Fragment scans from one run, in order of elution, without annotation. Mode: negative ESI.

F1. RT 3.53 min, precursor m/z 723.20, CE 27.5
689.20|36
696.65|101
703.26|76
707.72|1000
708.55|100
711.19|56
712.17|99

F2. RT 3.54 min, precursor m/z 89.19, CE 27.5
88.94|1000

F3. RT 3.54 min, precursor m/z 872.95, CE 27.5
744.75|35
780.35|75
823.36|74
828.25|415
829.12|237
834.67|34
841.30|39
848.71|44
849.92|52
854.87|366
855.69|198
856.58|41
857.44|33
860.82|1000

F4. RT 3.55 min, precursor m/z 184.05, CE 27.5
69.04|66
87.13|51
88.89|700
93.09|36
96.85|39
100.96|158
108.99|91
112.93|53
120.83|106
123.25|43
124.18|32
125.10|77
139.03|1000
140.12|41
141.22|57
151.05|155
152.12|57
153.21|51
153.87|34
154.96|77
164.96|729
166.23|60
167.20|235

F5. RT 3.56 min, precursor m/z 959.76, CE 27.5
718.72|31
890.29|46
904.92|189
912.35|40
913.62|131
914.57|68
919.85|204
920.51|100
926.53|33
927.15|84
928.36|263
928.97|260
929.60|135
933.44|36
935.62|278
936.70|97
937.74|39
942.01|1000
942.92|102
944.48|35

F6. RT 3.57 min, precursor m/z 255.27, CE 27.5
74.04|140
84.99|59
113.03|91
131.06|597
131.89|78
138.71|44
154.12|161
154.94|53
161.29|59
165.10|85
179.96|228
182.04|158
183.32|70
193.03|177
207.32|100
211.03|1000
212.24|293
213.17|50
219.18|71
222.19|135
226.07|61
227.12|157
236.51|411
237.23|397
238.07|78
240.93|106
255.02|287
255.64|78

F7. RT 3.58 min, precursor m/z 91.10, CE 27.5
59.02|69
70.90|102
88.81|38
90.94|1000

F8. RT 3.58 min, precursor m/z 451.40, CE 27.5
225.11|1000
226.18|117
351.22|35
367.19|138
433.37|625
434.32|130

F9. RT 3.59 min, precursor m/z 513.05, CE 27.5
451.35|1000
468.42|58
469.45|56
494.23|51
495.42|66
496.38|41

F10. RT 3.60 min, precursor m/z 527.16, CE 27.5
267.08|34
301.48|38
305.12|46
377.24|30
427.38|53
436.17|63
448.10|39
451.30|1000
452.29|32
464.42|37
482.36|83
483.40|53
484.07|112
491.13|40
495.40|35
508.12|93
509.16|159
510.19|40

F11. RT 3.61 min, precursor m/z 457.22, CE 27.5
311.20|34
312.45|31
313.15|135
343.14|157
345.08|1000
346.17|222
375.18|559
376.43|199
377.18|966
378.20|251

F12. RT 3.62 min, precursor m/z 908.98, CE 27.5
377.24|37
457.29|1000
653.49|36
655.43|37
707.72|41
745.99|33
774.79|45
785.61|541
786.85|90
795.27|124
796.76|56
859.75|30
864.19|48
866.01|57
871.48|41
877.29|90
878.00|41
887.10|48
889.15|30
890.50|40
891.29|68
892.40|49
898.74|170

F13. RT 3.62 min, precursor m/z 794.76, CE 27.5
742.32|55
743.47|36
776.46|60
777.16|70
785.73|1000
786.55|97

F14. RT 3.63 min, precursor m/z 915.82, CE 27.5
897.49|45
898.12|101
906.93|1000
908.13|46

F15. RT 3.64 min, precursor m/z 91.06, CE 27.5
58.99|83
70.94|100
88.90|47
90.93|1000

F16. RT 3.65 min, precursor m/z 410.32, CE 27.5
128.01|306
153.89|33
219.18|127
220.13|35
263.14|576
264.12|113
281.10|525
282.13|86
329.07|103
331.28|345
348.33|39
366.24|49
367.25|30
392.19|1000
393.23|217

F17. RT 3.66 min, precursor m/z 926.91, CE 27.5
755.51|35
798.26|32
813.87|42
816.36|31
833.81|44
834.81|37
853.64|59
854.57|40
882.51|34
908.64|46
909.52|42
917.75|1000
918.66|159

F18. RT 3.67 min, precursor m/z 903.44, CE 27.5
340.26|77
397.12|260
414.13|87
448.14|134
454.23|136
470.29|93
471.21|104
505.24|325
562.35|445
567.15|159
585.29|131
619.38|533
620.38|182
624.32|116
641.37|213
642.37|108
697.28|79
732.52|368
733.55|127
738.42|150
754.37|327
755.44|158
789.46|280
790.40|117
800.28|75
868.37|79
885.35|1000
886.54|563

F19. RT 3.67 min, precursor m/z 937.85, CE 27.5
512.33|55
569.42|61
604.70|45
808.87|65
824.58|145
825.63|78
834.28|80
844.80|69
856.90|43
864.49|56
865.49|63
873.05|58
877.93|62
893.64|54
894.39|69
900.22|78
905.45|57
906.25|49
907.64|52
914.85|78
915.62|92
916.90|64
919.21|81
921.08|85
923.74|44
927.21|63
928.63|1000
929.68|45

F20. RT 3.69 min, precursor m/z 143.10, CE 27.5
99.04|11
125.20|16
143.05|1000

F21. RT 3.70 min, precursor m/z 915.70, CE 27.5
892.51|31
893.32|38
894.10|36
897.56|60
898.32|88
906.79|1000
907.57|185

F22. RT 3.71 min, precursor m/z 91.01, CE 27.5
58.98|46
70.98|75
88.85|49
90.95|1000

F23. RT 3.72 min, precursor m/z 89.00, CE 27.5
88.07|40
88.96|1000

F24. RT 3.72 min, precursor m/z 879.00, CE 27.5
482.33|124
483.52|40
619.92|45
626.86|98
627.54|51
646.41|100
654.49|60
655.67|1000
656.45|83
703.94|32
712.89|90
713.77|35
751.08|32
768.53|116
779.35|79
841.82|80
847.69|45
861.42|71
870.25|191

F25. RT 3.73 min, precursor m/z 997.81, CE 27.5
710.07|79
710.99|32
719.49|82
720.36|49
736.29|35
738.75|51
745.60|370
746.47|46
765.11|33
765.82|37
773.14|47
774.19|1000
775.09|187
822.74|51
831.84|83
898.05|36
966.80|31
980.21|49
988.64|84

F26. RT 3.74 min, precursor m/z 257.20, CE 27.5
195.08|499
196.20|71
239.09|1000
240.22|153

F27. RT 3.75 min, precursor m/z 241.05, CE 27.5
197.28|58
198.00|1000
199.00|113
241.00|37

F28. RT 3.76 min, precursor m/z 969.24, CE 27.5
670.47|31
710.19|255
719.31|104
736.90|52
738.49|112
739.32|38
745.62|723
746.44|214
765.05|104
772.95|153
774.19|1000
775.20|114
794.57|37
822.79|134
831.59|38
867.38|34
869.26|170
870.11|52
924.47|67
937.89|97
938.54|36
939.46|59
946.43|72
947.47|34
951.33|167
952.35|42
960.33|138

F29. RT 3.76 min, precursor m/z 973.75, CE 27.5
657.13|32
714.59|268
715.46|57
728.26|151
729.28|45
741.02|41
742.78|92
743.56|101
750.12|780
750.97|197
769.16|57
769.94|58
777.53|186
778.72|1000
779.53|143
826.95|112
828.00|36
836.10|113
873.73|212
874.67|54
888.08|41
896.05|106
905.17|35
941.26|38
942.58|49
955.87|132
956.51|40
964.64|119

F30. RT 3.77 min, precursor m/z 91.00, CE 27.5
58.99|64
70.92|62
88.91|50
90.86|1000

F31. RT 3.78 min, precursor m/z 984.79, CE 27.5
679.49|73
680.49|34
725.54|132
726.43|51
728.47|67
747.32|65
748.45|36
750.26|81
751.36|66
753.91|108
754.61|96
761.13|809
762.03|130
780.70|76
788.70|254
789.77|1000
791.08|44
838.42|108
847.12|249
848.15|39
884.75|173
953.95|48
961.61|31
962.64|39
966.53|36
967.38|31

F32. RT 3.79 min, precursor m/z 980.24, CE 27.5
670.31|93
719.33|78
720.14|37
721.12|271
739.46|44
741.18|175
742.45|134
743.46|33
749.51|193
750.34|44
756.69|1000
757.50|200
758.11|44
784.32|262
784.92|639
785.61|847
833.67|132
834.71|34
842.69|255
843.70|43
847.32|63
880.25|195
907.06|36
948.78|38
949.83|66
962.41|40
971.01|58
971.67|43

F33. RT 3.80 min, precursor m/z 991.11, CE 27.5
732.22|130
741.21|123
753.68|60
760.66|159
763.34|139
764.34|46
767.58|552
768.54|173
794.88|256
796.11|601
796.98|99
844.53|59
853.46|1000
854.24|959
878.05|46
879.11|112
891.29|91
909.32|51
946.31|74
955.39|58
956.05|57
960.48|60
967.56|56
968.39|72
970.30|48
974.10|55
975.28|45
982.33|55

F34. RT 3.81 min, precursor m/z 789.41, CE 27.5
300.23|163
335.02|133
340.19|106
357.27|208
397.28|446
413.51|102
448.37|360
453.23|107
454.10|344
470.40|323
471.32|384
505.34|1000
506.29|259
510.30|215
527.28|453
528.29|181
562.37|992
563.38|186
567.26|180
584.31|172
619.35|632
620.49|106
624.45|252
675.52|103
754.42|762
755.56|178
771.32|879
772.29|379

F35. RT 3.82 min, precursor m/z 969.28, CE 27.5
648.41|44
710.10|279
719.44|142
720.38|48
737.14|52
738.65|166
745.61|864
746.42|119
764.17|32
765.18|130
773.29|173
774.16|1000
774.96|159
822.64|108
831.47|88
832.13|72
840.65|38
869.16|185
870.00|46
876.12|46
904.72|31
938.27|46
951.31|85
951.93|44
960.07|123

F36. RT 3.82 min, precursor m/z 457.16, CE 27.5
311.15|66
313.25|192
343.21|231
344.23|49
345.20|1000
346.21|215
375.22|610
376.42|181
377.22|928
378.20|197

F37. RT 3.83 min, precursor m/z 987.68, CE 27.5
728.60|245
755.02|41
756.65|214
757.50|181
764.17|914
765.08|74
783.41|72
791.89|191
792.71|1000
793.48|132
841.24|79
850.10|95
887.74|191
888.64|47
894.86|32
909.81|43
969.78|105
978.53|66

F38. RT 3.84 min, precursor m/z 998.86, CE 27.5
671.37|36
739.59|233
740.62|59
756.44|66
761.00|45
762.02|31
768.20|220
775.18|718
776.10|246
778.33|126
779.34|53
794.26|37
802.65|161
803.71|1000
804.46|199
805.12|48
851.89|72
861.07|189
861.73|126
862.54|33
898.68|141
968.22|65
976.52|43
977.83|103
980.53|37
989.82|47

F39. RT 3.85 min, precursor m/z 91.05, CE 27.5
59.01|53
70.88|95
89.03|33
90.96|1000

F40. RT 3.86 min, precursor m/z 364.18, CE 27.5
126.98|960
128.01|52
153.85|67
160.97|34
234.99|923
236.05|68
238.15|37
256.05|245
257.07|106
273.01|132
274.07|40
288.08|311
289.21|270
290.11|44
300.17|180
301.14|49
304.53|39
305.24|188
314.14|92
317.26|37
319.61|193
320.30|134
332.17|1000
333.26|142
334.00|35
346.05|70
349.09|385
350.08|102

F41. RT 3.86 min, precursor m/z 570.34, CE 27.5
376.17|355
377.11|81
408.22|1000
409.22|179
538.29|85
552.37|31

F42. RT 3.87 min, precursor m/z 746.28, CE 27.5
266.40|258
305.05|74
333.70|91
406.35|120
468.60|138
482.17|177
527.55|101
539.02|143
549.85|82
553.84|67
583.31|118
647.57|157
671.29|224
683.05|109
684.28|368
687.00|148
700.48|185
701.72|100
702.36|1000
703.70|84
710.63|88
714.16|78
715.25|81
717.14|149
727.31|153
728.47|625
737.87|154
746.08|199

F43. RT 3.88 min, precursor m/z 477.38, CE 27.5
314.02|32
391.29|1000
392.41|176
415.32|775
416.35|177
433.41|32
459.32|520
460.32|131

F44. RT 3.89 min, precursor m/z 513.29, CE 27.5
319.06|252
320.08|61
351.11|1000
352.14|164
393.25|96
495.25|34

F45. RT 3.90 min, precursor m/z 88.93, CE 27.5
88.89|1000

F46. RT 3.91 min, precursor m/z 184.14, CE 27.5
68.92|177
83.12|55
89.01|974
93.21|64
96.99|150
100.40|79
101.12|52
102.20|44
108.78|44
111.11|106
112.97|219
116.97|44
122.76|57
123.95|44
124.91|131
137.16|76
139.04|1000
139.91|218
141.15|536
150.98|45
152.08|55
155.15|180
156.21|101
157.07|100
165.02|837
165.94|249
167.06|166
167.81|64

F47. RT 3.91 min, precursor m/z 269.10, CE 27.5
225.16|1000

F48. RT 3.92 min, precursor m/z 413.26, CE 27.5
106.95|105
172.04|102
285.11|83
294.26|96
306.28|135
308.24|60
323.52|47
333.15|90
335.06|93
337.17|116
338.24|398
340.48|71
341.24|47
346.20|108
349.14|63
354.20|111
355.15|1000
358.34|68
362.15|60
368.32|248
369.07|338
370.19|156
381.28|84
385.36|76
394.23|149
395.11|227
396.19|278
403.09|162

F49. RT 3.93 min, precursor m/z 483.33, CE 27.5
159.97|48
304.07|1000
305.11|165

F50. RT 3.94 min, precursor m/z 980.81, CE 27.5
721.65|222
742.32|101
743.47|44
748.02|54
750.13|165
757.17|744
758.17|160
776.36|81
777.16|43
784.81|200
785.67|1000
786.49|144
833.87|48
834.55|68
843.25|181
880.67|133
881.64|82
903.31|67
949.72|57
962.72|96
971.72|97

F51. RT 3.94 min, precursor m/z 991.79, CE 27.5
676.98|48
693.32|44
732.60|228
742.39|87
754.24|85
759.40|30
760.88|118
761.82|146
764.34|133
765.45|46
767.92|548
768.66|440
787.45|31
795.76|312
796.65|1000
797.59|263
845.31|80
854.17|272
854.96|64
891.73|89
892.52|36
899.32|31
927.51|33
960.52|43
961.75|41
982.85|99

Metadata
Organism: Rattus norvegicus
Acquired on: Thermo Q Exactive Orbitrap
Material: brain tissue
Method: negative mode, reversed phase C18-PFP
Run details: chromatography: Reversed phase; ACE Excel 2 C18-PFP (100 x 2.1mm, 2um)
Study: Cocaine administration and withdrawal
